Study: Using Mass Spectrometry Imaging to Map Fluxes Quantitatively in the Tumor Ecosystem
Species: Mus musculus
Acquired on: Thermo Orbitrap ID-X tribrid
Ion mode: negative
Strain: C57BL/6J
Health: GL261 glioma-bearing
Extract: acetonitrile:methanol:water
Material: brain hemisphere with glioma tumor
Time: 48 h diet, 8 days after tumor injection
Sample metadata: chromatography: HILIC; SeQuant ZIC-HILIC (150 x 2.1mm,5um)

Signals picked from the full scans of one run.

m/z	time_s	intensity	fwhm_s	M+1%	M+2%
202.079	22	1.2e4	14	-	-
747.979	42	3.0e4	5	-	-
70.312	43	3.2e4	7	-	-
440.761	43	2.9e4	9	-	-
243.197	43	2.8e4	14	-	-
279.164	43	2.7e4	15	-	-
83.025	43	1.9e4	21	-	-
243.161	43	1.6e4	17	-	-
251.202	45	3.1e4	7	-	-
227.165	45	2.2e4	14	-	-
128.035	45	2.0e4	26	-	-
104.043	45	1.8e4	16	-	-
738.507	46	3.2e4	15	-	-
237.150	46	2.4e4	7	-	-
789.527	46	2.2e4	7	-	-
192.115	46	2.1e4	5	-	-
171.101	48	3.0e4	18	-	-
215.165	48	2.6e4	10	-	-
159.128	48	2.3e4	7	-	-
269.139	48	1.3e4	7	-	-
846.585	50	3.3e4	8	-	-
695.312	50	3.1e4	7	-	-
848.602	50	2.8e4	8	70	-
894.584	50	2.6e4	12	-	-
423.274	50	2.5e4	8	-	-
844.566	50	2.5e4	12	35	-
309.222	50	2.3e4	8	-	-
395.244	50	2.0e4	12	-	-
191.108	50	1.9e4	5	-	-
223.028	50	1.8e4	8	-	-
854.593	50	1.1e4	8	-	-
126.905	51	2.8e4	17	-	-
201.113	51	2.8e4	8	-	-
199.134	51	2.7e4	10	-	-
285.207	51	2.3e4	5	-	-
239.060	51	2.1e4	12	-	-
119.050	51	1.6e4	10	-	-
135.045	51	1.4e4	13	-	-
213.015	51	1.4e4	7	-	-
75.962	51	1.3e4	10	-	-
